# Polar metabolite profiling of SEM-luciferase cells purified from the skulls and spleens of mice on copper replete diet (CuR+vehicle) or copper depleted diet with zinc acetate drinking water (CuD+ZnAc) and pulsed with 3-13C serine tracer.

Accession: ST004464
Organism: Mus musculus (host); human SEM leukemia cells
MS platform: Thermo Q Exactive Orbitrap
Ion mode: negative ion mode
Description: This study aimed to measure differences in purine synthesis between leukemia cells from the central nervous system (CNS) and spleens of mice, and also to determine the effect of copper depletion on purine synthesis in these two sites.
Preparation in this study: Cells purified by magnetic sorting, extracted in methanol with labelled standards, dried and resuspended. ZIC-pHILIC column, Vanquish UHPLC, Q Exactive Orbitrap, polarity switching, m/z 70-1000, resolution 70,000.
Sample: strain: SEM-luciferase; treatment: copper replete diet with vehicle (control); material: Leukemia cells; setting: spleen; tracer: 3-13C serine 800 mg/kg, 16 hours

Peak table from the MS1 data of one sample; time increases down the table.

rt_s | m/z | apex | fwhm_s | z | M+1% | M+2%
749 | 190.036 | 2.0e5 | 105 | - | - | -
750 | 141.020 | 4.4e5 | 52 | - | - | -
750 | 365.995 | 1.4e5 | 26 | - | - | -
751 | 315.996 | 5.7e5 | 29 | - | - | -
751 | 116.987 | 1.5e5 | 5 | - | - | -
753 | 356.027 | 3.5e5 | 21 | - | - | -
753 | 218.020 | 1.8e5 | 26 | - | - | -
754 | 97.030 | 2.9e5 | 28 | - | - | -
754 | 189.125 | 2.8e5 | 16 | - | - | -
754 | 142.028 | 2.3e5 | 16 | - | - | -
754 | 158.994 | 1.7e5 | 14 | - | - | -
756 | 313.040 | 4.8e5 | 19 | - | - | -
756 | 392.048 | 4.3e5 | 24 | 1 | 24 | -
756 | 154.051 | 1.8e5 | 13 | - | - | -
756 | 128.031 | 1.8e5 | 75 | - | - | -
756 | 136.054 | 1.5e5 | 23 | - | - | -
756 | 221.155 | 1.4e5 | 28 | - | - | -
758 | 199.008 | 1.5e6 | 62 | 1 | 19 | -
758 | 169.015 | 7.3e5 | 31 | - | - | -
758 | 318.892 | 1.5e5 | 23 | - | - | -
759 | 172.026 | 3.4e6 | 29 | 1 | 7 | -
759 | 125.025 | 2.1e6 | 23 | 1 | 8 | -
759 | 140.012 | 1.2e6 | 40 | - | - | -
759 | 261.026 | 3.7e5 | 24 | - | - | -
759 | 125.900 | 2.5e5 | 14 | - | - | -
759 | 645.017 | 1.5e5 | 15 | - | - | -
759 | 138.965 | 1.4e5 | 9 | - | - | -
760 | 312.037 | 3.3e6 | 17 | - | - | -
760 | 117.020 | 1.8e6 | 6 | - | - | -
760 | 254.992 | 7.7e5 | 12 | - | - | -
760 | 388.946 | 6.3e5 | 23 | - | - | -
760 | 131.083 | 5.5e5 | 19 | - | - | -
760 | 153.992 | 2.3e5 | 15 | - | - | -
761 | 185.969 | 5.5e5 | 45 | - | - | -
761 | 138.969 | 3.3e5 | 27 | - | - | -
761 | 323.063 | 3.3e5 | 16 | - | - | -
761 | 230.963 | 2.8e5 | 31 | - | - | -
763 | 387.058 | 1.5e5 | 13 | - | - | -
764 | 337.042 | 2.3e6 | 16 | 1 | 14 | -
764 | 321.047 | 3.8e5 | 17 | - | - | -
764 | 428.059 | 2.1e5 | 33 | - | - | -
764 | 126.056 | 1.6e5 | 33 | - | - | -
764 | 490.876 | 1.4e5 | 22 | - | - | -
764 | 235.046 | 1.4e5 | 30 | - | - | -
765 | 229.959 | 3.9e6 | 28 | - | - | -
765 | 361.043 | 5.5e5 | 15 | - | - | -
765 | 386.035 | 2.0e5 | 15 | - | - | -
765 | 99.020 | 1.4e5 | 17 | - | - | -
767 | 248.024 | 5.5e5 | 15 | - | - | -
767 | 463.988 | 3.6e5 | 15 | 1 | 24 | -
767 | 231.955 | 3.1e5 | 34 | - | - | -
767 | 512.957 | 2.1e5 | 14 | - | - | -
767 | 641.935 | 2.0e5 | 16 | - | - | -
767 | 353.037 | 1.7e5 | 16 | - | - | -
768 | 579.030 | 4.2e6 | 13 | 1 | 20 | 5
768 | 123.999 | 4.1e6 | 49 | - | - | -
768 | 426.059 | 4.4e5 | 28 | - | - | -
768 | 204.034 | 3.4e5 | 16 | - | - | -
768 | 451.074 | 3.2e5 | 28 | - | - | -
768 | 179.035 | 1.5e5 | 54 | - | - | -
768 | 467.050 | 1.5e5 | 10 | - | - | -
770 | 271.473 | 3.0e6 | 14 | 2 | 27 | -
770 | 427.055 | 1.3e6 | 27 | - | - | -
770 | 362.052 | 1.0e6 | 13 | 1 | 18 | -
770 | 532.969 | 4.3e5 | 8 | 2 | 45 | -
770 | 272.472 | 3.9e5 | 17 | - | - | -
770 | 125.900 | 2.3e5 | 27 | - | - | -
770 | 601.011 | 2.1e5 | 9 | - | - | -
770 | 276.988 | 1.5e5 | 21 | - | - | -
771 | 442.019 | 3.2e6 | 15 | 1 | 14 | 5
771 | 409.045 | 1.5e6 | 14 | 1 | 17 | -
771 | 197.978 | 4.3e5 | 36 | - | - | -
771 | 479.069 | 2.4e5 | 24 | - | - | -
771 | 398.019 | 1.5e5 | 43 | - | - | -
772 | 391.034 | 6.6e5 | 36 | - | - | -
772 | 408.048 | 3.4e5 | 17 | - | - | -
772 | 289.011 | 2.3e5 | 12 | - | - | -
772 | 390.036 | 1.9e5 | 51 | - | - | -
772 | 241.036 | 1.6e5 | 35 | - | - | -
772 | 207.030 | 1.6e5 | 64 | - | - | -
773 | 231.052 | 3.0e5 | 19 | - | - | -
773 | 220.505 | 2.9e5 | 14 | - | - | -
773 | 565.935 | 2.6e5 | 21 | - | - | -
773 | 515.090 | 2.5e5 | 17 | - | - | -
773 | 185.010 | 2.1e5 | 28 | - | - | -
773 | 143.976 | 1.9e5 | 18 | - | - | -
773 | 176.936 | 1.7e5 | 55 | - | - | -
773 | 208.977 | 1.5e5 | 11 | - | - | -
774 | 117.020 | 1.7e6 | 20 | 1 | 7 | -
774 | 305.063 | 4.2e5 | 15 | - | - | -
774 | 229.036 | 1.7e5 | 54 | - | - | -
774 | 191.029 | 1.5e5 | 16 | - | - | -
774 | 421.064 | 1.4e5 | 11 | - | - | -
774 | 128.040 | 1.4e5 | 43 | - | - | -
775 | 231.015 | 4.5e5 | 20 | - | - | -
775 | 375.039 | 1.6e5 | 28 | - | - | -
777 | 245.031 | 2.1e6 | 15 | 1 | 11 | 6
777 | 303.037 | 5.8e5 | 21 | - | - | -
777 | 349.043 | 4.8e5 | 28 | - | - | -
777 | 313.999 | 2.2e5 | 14 | - | - | -
777 | 166.999 | 2.1e5 | 16 | - | - | -
778 | 157.015 | 8.6e5 | 127 | - | - | -
778 | 533.080 | 2.2e5 | 22 | - | - | -
778 | 191.011 | 2.0e5 | 21 | - | - | -
778 | 171.030 | 1.6e5 | 77 | - | - | -
779 | 112.988 | 8.0e5 | 42 | - | - | -
779 | 187.966 | 4.5e5 | 15 | - | - | -
779 | 285.026 | 2.8e5 | 23 | - | - | -
779 | 175.033 | 1.6e5 | 13 | - | - | -
780 | 313.005 | 5.2e5 | 75 | - | - | -
780 | 197.980 | 3.6e5 | 25 | - | - | -
780 | 153.992 | 1.9e5 | 15 | - | - | -
781 | 197.997 | 3.2e5 | 12 | - | - | -
781 | 197.975 | 1.6e5 | 12 | - | - | -
782 | 219.015 | 3.9e5 | 18 | - | - | -
782 | 265.021 | 2.7e5 | 37 | - | - | -
782 | 301.021 | 2.0e5 | 25 | - | - | -
784 | 100.004 | 1.8e5 | 41 | - | - | -
784 | 154.004 | 1.7e5 | 9 | - | - | -
785 | 197.996 | 3.8e5 | 12 | - | - | -
785 | 215.998 | 3.1e5 | 18 | - | - | -
785 | 191.029 | 1.6e5 | 12 | - | - | -
785 | 128.041 | 1.4e5 | 32 | - | - | -
786 | 127.004 | 4.3e6 | 25 | - | - | -
786 | 155.000 | 1.3e6 | 34 | - | - | -
786 | 124.988 | 3.5e5 | 15 | - | - | -
786 | 311.881 | 2.3e5 | 35 | - | - | -
786 | 205.036 | 1.8e5 | 27 | - | - | -
786 | 233.155 | 1.4e5 | 41 | - | - | -
787 | 96.970 | 3.6e6 | 37 | - | - | -
787 | 142.999 | 1.4e6 | 29 | - | - | -
787 | 139.004 | 2.6e5 | 42 | - | - | -
787 | 175.017 | 2.6e5 | 21 | - | - | -
788 | 89.025 | 1.3e6 | 128 | - | - | -
788 | 203.057 | 2.0e5 | 40 | - | - | -
788 | 191.012 | 1.7e5 | 34 | - | - | -
789 | 380.987 | 1.4e5 | 38 | - | - | -
791 | 297.884 | 5.3e5 | 33 | - | - | -
791 | 288.950 | 1.4e5 | 34 | - | - | -
792 | 370.040 | 1.8e5 | 13 | - | - | -
792 | 312.009 | 1.6e5 | 65 | - | - | -
794 | 117.020 | 1.6e6 | 37 | - | - | -
794 | 313.879 | 1.8e5 | 33 | - | - | -
795 | 367.053 | 6.9e5 | 36 | - | - | -
795 | 295.886 | 6.2e5 | 47 | - | - | -
795 | 231.948 | 3.2e5 | 18 | - | - | -
795 | 125.900 | 2.3e5 | 19 | - | - | -
795 | 153.992 | 1.6e5 | 20 | - | - | -
796 | 197.997 | 3.1e5 | 8 | - | - | -
796 | 175.019 | 1.9e5 | 8 | - | - | -
796 | 215.020 | 1.6e5 | 47 | - | - | -
798 | 292.978 | 1.9e5 | 14 | - | - | -
798 | 373.023 | 1.7e5 | 26 | - | - | -
799 | 128.007 | 3.8e5 | 27 | - | - | -
799 | 370.957 | 2.4e5 | 22 | - | - | -
799 | 365.038 | 2.4e5 | 20 | - | - | -
802 | 197.997 | 3.2e5 | 7 | - | - | -
802 | 226.997 | 3.1e5 | 28 | - | - | -
804 | 319.032 | 3.1e5 | 27 | - | - | -
804 | 175.018 | 2.3e5 | 33 | - | - | -
804 | 236.005 | 1.5e5 | 18 | - | - | -
805 | 254.016 | 4.4e5 | 26 | - | - | -
805 | 125.901 | 3.1e5 | 12 | - | - | -
805 | 175.033 | 2.0e5 | 27 | - | - | -
805 | 154.004 | 1.7e5 | 9 | - | - | -
807 | 112.988 | 6.7e5 | 15 | - | - | -
808 | 110.025 | 2.0e6 | 84 | - | - | -
808 | 419.048 | 5.3e5 | 17 | - | - | -
808 | 390.983 | 1.7e5 | 96 | - | - | -
808 | 146.018 | 1.5e5 | 119 | - | - | -
809 | 105.019 | 1.4e6 | 31 | - | - | -
811 | 337.042 | 1.7e6 | 15 | 1 | 14 | -
811 | 373.043 | 2.3e5 | 20 | - | - | -
812 | 409.045 | 4.1e5 | 15 | - | - | -
812 | 440.011 | 3.8e5 | 21 | - | - | -
812 | 502.015 | 3.2e5 | 17 | - | - | -
812 | 102.056 | 3.1e5 | 26 | - | - | -
813 | 328.049 | 2.2e5 | 14 | - | - | -
813 | 173.065 | 1.8e5 | 14 | - | - | -
813 | 178.999 | 1.4e5 | 17 | - | - | -
814 | 257.031 | 4.5e5 | 20 | - | - | -
814 | 398.019 | 2.7e5 | 17 | - | - | -
814 | 716.038 | 2.5e5 | 9 | - | - | -
814 | 504.082 | 1.9e5 | 13 | - | - | -
814 | 419.989 | 1.5e5 | 13 | - | - | -
814 | 520.076 | 1.5e5 | 8 | - | - | -
814 | 632.241 | 1.4e5 | 7 | - | - | -
814 | 408.048 | 1.4e5 | 12 | - | - | -
815 | 342.045 | 4.1e6 | 19 | 1 | 17 | -
815 | 284.042 | 1.3e6 | 13 | 1 | 14 | -
815 | 424.037 | 8.5e5 | 15 | 1 | 25 | -
815 | 435.080 | 4.7e5 | 49 | - | - | -
815 | 685.101 | 4.2e5 | 17 | - | - | -
815 | 358.020 | 4.2e5 | 15 | - | - | -
815 | 80.017 | 2.8e5 | 13 | - | - | -
815 | 533.079 | 2.4e5 | 12 | - | - | -
815 | 646.257 | 2.4e5 | 10 | - | - | -
815 | 423.041 | 2.3e5 | 15 | - | - | -
815 | 209.010 | 2.1e5 | 19 | - | - | -
815 | 380.030 | 2.1e5 | 13 | - | - | -
815 | 679.092 | 1.9e5 | 9 | - | - | -
815 | 107.522 | 1.8e5 | 12 | - | - | -
815 | 346.059 | 1.8e5 | 12 | - | - | -
815 | 362.032 | 1.7e5 | 10 | - | - | -
815 | 323.147 | 1.6e5 | 19 | - | - | -
815 | 263.476 | 1.4e5 | 31 | - | - | -
816 | 101.025 | 3.7e6 | 15 | - | - | -
816 | 146.046 | 2.8e6 | 17 | 1 | 6 | -
816 | 663.118 | 2.3e6 | 13 | 1 | 26 | 7
816 | 172.062 | 2.3e6 | 13 | - | - | -
816 | 641.136 | 2.2e6 | 9 | 1 | 24 | 10
816 | 418.031 | 1.6e6 | 14 | 1 | 16 | -
816 | 128.528 | 1.4e6 | 13 | - | - | -
816 | 196.062 | 9.1e5 | 15 | 1 | 17 | -
816 | 137.533 | 8.1e5 | 12 | - | - | -
816 | 154.051 | 3.7e5 | 15 | - | - | -
816 | 715.947 | 3.6e5 | 20 | 1 | 44 | 28
816 | 329.993 | 3.1e5 | 10 | - | - | -
816 | 213.065 | 2.9e5 | 12 | - | - | -
816 | 479.069 | 2.9e5 | 29 | - | - | -
816 | 258.063 | 2.8e5 | 14 | - | - | -
816 | 150.523 | 2.6e5 | 10 | - | - | -
816 | 516.948 | 2.0e5 | 28 | - | - | -
816 | 761.088 | 1.8e5 | 14 | - | - | -
816 | 129.517 | 1.6e5 | 7 | - | - | -
816 | 199.025 | 1.6e5 | 36 | - | - | -
816 | 156.996 | 1.4e5 | 61 | - | - | -
816 | 128.072 | 1.4e5 | 10 | - | - | -
817 | 289.021 | 3.8e6 | 20 | - | - | -
817 | 302.071 | 3.4e5 | 13 | - | - | -
817 | 227.020 | 3.3e5 | 20 | - | - | -
817 | 198.041 | 2.4e5 | 15 | - | - | -
817 | 276.045 | 1.9e5 | 13 | - | - | -
817 | 233.031 | 1.6e5 | 75 | - | - | -
817 | 433.064 | 1.4e5 | 44 | - | - | -
819 | 197.010 | 2.7e5 | 20 | - | - | -
819 | 291.027 | 1.7e5 | 33 | - | - | -
819 | 239.020 | 1.5e5 | 16 | - | - | -
820 | 686.104 | 1.5e5 | 15 | - | - | -
821 | 111.009 | 3.4e6 | 52 | - | - | -
821 | 275.041 | 1.1e6 | 23 | - | - | -
821 | 290.024 | 4.4e5 | 19 | - | - | -
822 | 197.978 | 3.2e5 | 47 | - | - | -
823 | 364.027 | 4.3e5 | 23 | - | - | -
823 | 245.031 | 2.2e5 | 26 | - | - | -
823 | 382.966 | 2.1e5 | 43 | - | - | -
823 | 707.081 | 1.5e5 | 19 | - | - | -
824 | 110.025 | 2.5e6 | 10 | - | - | -
824 | 197.997 | 2.9e5 | 17 | - | - | -
824 | 273.062 | 1.6e5 | 9 | - | - | -
826 | 173.046 | 2.5e5 | 198 | - | - | -
827 | 461.993 | 1.9e5 | 7 | - | - | -
827 | 171.988 | 1.4e5 | 29 | - | - | -
827 | 386.009 | 1.4e5 | 10 | - | - | -
828 | 145.099 | 3.5e6 | 20 | 1 | 7 | -
828 | 331.032 | 3.4e5 | 79 | - | - | -
828 | 185.091 | 1.5e5 | 23 | - | - | -
829 | 80.965 | 1.5e6 | 89 | - | - | -
829 | 117.020 | 1.5e6 | 5 | 1 | 6 | -
829 | 153.113 | 2.8e5 | 16 | - | - | -
829 | 210.973 | 2.6e5 | 96 | - | - | -
829 | 189.041 | 2.4e5 | 44 | - | - | -
830 | 112.988 | 8.1e5 | 57 | - | - | -
830 | 238.977 | 2.1e5 | 137 | - | - | -
831 | 208.986 | 1.7e5 | 99 | - | - | -
831 | 198.000 | 1.4e5 | 45 | - | - | -
833 | 155.000 | 1.3e6 | 42 | - | - | -
833 | 128.031 | 1.4e5 | 27 | - | - | -
834 | 175.017 | 2.1e5 | 23 | - | - | -
836 | 273.026 | 3.1e5 | 35 | - | - | -
836 | 259.010 | 2.8e5 | 15 | - | - | -
836 | 317.016 | 1.5e5 | 17 | - | - | -
838 | 124.008 | 1.9e5 | 17 | - | - | -
840 | 125.900 | 2.3e5 | 35 | - | - | -
841 | 531.978 | 2.1e5 | 23 | - | - | -
842 | 197.996 | 2.5e5 | 17 | - | - | -
843 | 285.026 | 3.3e5 | 22 | - | - | -
843 | 197.979 | 3.0e5 | 37 | - | - | -
844 | 319.014 | 1.8e5 | 33 | - | - | -
847 | 349.043 | 1.7e5 | 19 | - | - | -
847 | 271.010 | 1.5e5 | 21 | - | - | -
848 | 333.048 | 4.5e5 | 26 | 1 | 15 | -
851 | 197.997 | 2.9e5 | 21 | - | - | -
851 | 154.004 | 1.5e5 | 13 | - | - | -
855 | 226.997 | 4.5e5 | 83 | - | - | -
856 | 127.004 | 1.6e6 | 6 | - | - | -
856 | 195.087 | 7.6e5 | 24 | - | - | -
856 | 178.060 | 2.8e5 | 23 | - | - | -
857 | 197.978 | 3.0e5 | 36 | - | - | -
857 | 369.199 | 2.5e5 | 15 | - | - | -
859 | 131.083 | 2.3e6 | 19 | 1 | 5 | -
859 | 183.113 | 1.8e6 | 23 | - | - | -
859 | 442.934 | 8.8e5 | 26 | 1 | 19 | 16
859 | 431.048 | 1.6e5 | 23 | - | - | -
860 | 123.999 | 3.0e6 | 56 | - | - | -
860 | 105.019 | 1.3e6 | 13 | - | - | -
860 | 156.078 | 2.9e5 | 19 | - | - | -
860 | 215.003 | 2.1e5 | 103 | - | - | -
860 | 126.056 | 2.0e5 | 58 | - | - | -
862 | 505.979 | 4.8e5 | 15 | - | - | -
862 | 138.094 | 3.0e5 | 21 | - | - | -
862 | 252.486 | 2.7e5 | 16 | - | - | -
863 | 235.079 | 2.1e5 | 24 | - | - | -
863 | 174.102 | 2.0e5 | 16 | - | - | -
863 | 293.054 | 1.6e5 | 21 | - | - | -
864 | 197.979 | 2.6e5 | 51 | - | - | -
865 | 196.977 | 1.8e5 | 21 | - | - | -
867 | 101.025 | 3.3e6 | 17 | - | - | -
867 | 277.057 | 2.6e5 | 16 | - | - | -
869 | 127.004 | 1.9e6 | 67 | - | - | -
869 | 254.982 | 8.8e5 | 16 | - | - | -
869 | 117.929 | 1.9e5 | 60 | - | - | -
869 | 228.994 | 1.6e5 | 79 | - | - | -
870 | 117.020 | 1.4e6 | 29 | - | - | -
870 | 254.016 | 5.3e5 | 83 | - | - | -
870 | 236.005 | 1.8e5 | 74 | - | - | -
871 | 116.929 | 1.4e6 | 47 | - | - | -
872 | 259.047 | 2.5e5 | 19 | - | - | -
873 | 125.900 | 2.4e5 | 36 | - | - | -
874 | 313.908 | 1.4e5 | 21 | - | - | -
876 | 519.051 | 1.3e6 | 16 | 1 | 27 | -
876 | 304.062 | 2.9e5 | 18 | - | - | -
876 | 311.881 | 2.9e5 | 25 | - | - | -
876 | 112.937 | 2.7e5 | 15 | - | - | -
876 | 313.879 | 2.1e5 | 33 | - | - | -
877 | 325.912 | 6.7e5 | 15 | - | - | -
877 | 426.956 | 3.7e5 | 18 | - | - | -
877 | 136.892 | 1.8e5 | 64 | - | - | -
878 | 112.988 | 5.7e5 | 15 | - | - | -
878 | 134.895 | 5.6e5 | 63 | - | - | -
879 | 105.020 | 1.3e6 | 12 | - | - | -
879 | 185.987 | 6.8e5 | 41 | - | - | -
879 | 187.120 | 2.8e5 | 20 | - | - | -
879 | 309.917 | 1.5e5 | 15 | - | - | -
880 | 154.051 | 1.4e5 | 32 | - | - | -
882 | 111.009 | 2.0e6 | 117 | - | - | -
883 | 229.977 | 1.9e6 | 34 | 1 | 8 | 5
883 | 99.009 | 1.3e6 | 135 | - | - | -
883 | 449.106 | 2.4e5 | 15 | - | - | -
883 | 125.900 | 2.2e5 | 15 | - | - | -
884 | 175.018 | 1.9e5 | 37 | - | - | -
889 | 274.951 | 2.0e5 | 56 | - | - | -
889 | 235.954 | 1.8e5 | 36 | - | - | -
890 | 197.999 | 1.8e5 | 7 | - | - | -
891 | 129.020 | 3.9e6 | 15 | - | - | -
892 | 112.988 | 5.8e5 | 6 | - | - | -
892 | 288.950 | 2.0e5 | 61 | - | - | -
893 | 373.043 | 2.9e5 | 14 | - | - | -
893 | 356.027 | 1.6e5 | 19 | - | - | -
894 | 381.971 | 1.8e5 | 32 | - | - | -
897 | 125.900 | 2.0e5 | 15 | - | - | -
898 | 155.000 | 1.2e6 | 22 | - | - | -
901 | 195.906 | 3.8e5 | 58 | - | - | -
903 | 254.982 | 4.2e6 | 15 | 1 | 7 | 5
903 | 194.906 | 2.1e6 | 58 | - | - | -
903 | 155.000 | 8.8e5 | 11 | - | - | -
903 | 272.884 | 4.6e5 | 54 | - | - | -
903 | 154.051 | 1.5e5 | 19 | - | - | -
904 | 197.997 | 2.2e5 | 45 | - | - | -
906 | 129.020 | 3.8e6 | 19 | - | - | -
906 | 101.025 | 3.0e6 | 11 | - | - | -
906 | 258.922 | 1.8e5 | 141 | - | - | -
907 | 112.988 | 4.9e5 | 6 | - | - | -
907 | 125.900 | 1.6e5 | 12 | - | - | -
912 | 154.004 | 1.6e5 | 40 | - | - | -
916 | 105.019 | 1.3e6 | 29 | - | - | -
916 | 291.009 | 1.7e5 | 32 | - | - | -
916 | 125.900 | 1.5e5 | 19 | - | - | -
916 | 433.947 | 1.4e5 | 19 | - | - | -
917 | 276.988 | 1.6e5 | 36 | - | - | -
919 | 454.925 | 2.8e5 | 19 | - | - | -
919 | 427.959 | 2.5e5 | 21 | - | - | -
919 | 410.734 | 1.6e5 | 13 | - | - | -
919 | 323.984 | 1.5e5 | 22 | - | - | -
920 | 378.989 | 1.5e6 | 20 | 1 | 20 | 10
920 | 366.971 | 1.3e6 | 25 | 1 | 13 | 10
920 | 168.984 | 9.0e5 | 23 | - | - | -
920 | 822.932 | 8.7e5 | 14 | - | - | -
920 | 432.943 | 7.3e5 | 21 | - | - | -
920 | 110.991 | 5.4e5 | 22 | 1 | 11 | -
920 | 508.928 | 2.4e5 | 21 | - | - | -
920 | 411.183 | 1.9e5 | 13 | - | - | -
920 | 372.005 | 1.9e5 | 13 | - | - | -
920 | 216.982 | 1.4e5 | 21 | - | - | -
921 | 138.986 | 4.3e5 | 35 | - | - | -
921 | 512.883 | 1.6e5 | 20 | - | - | -
921 | 125.978 | 1.4e5 | 18 | - | - | -
923 | 123.999 | 2.4e6 | 13 | - | - | -
923 | 96.970 | 2.1e6 | 6 | - | - | -
923 | 426.956 | 1.5e6 | 26 | - | - | -
923 | 183.971 | 4.9e5 | 19 | - | - | -
923 | 204.977 | 2.8e5 | 16 | - | - | -
923 | 275.980 | 2.3e5 | 22 | - | - | -
923 | 414.952 | 2.3e5 | 25 | - | - | -
923 | 211.967 | 2.0e5 | 20 | - | - | -
923 | 428.952 | 1.6e5 | 18 | - | - | -
924 | 167.976 | 9.4e5 | 20 | - | - | -
924 | 510.887 | 9.4e5 | 21 | - | - | -
924 | 410.932 | 8.2e5 | 7 | - | - | -
924 | 212.974 | 7.2e5 | 20 | - | - | -
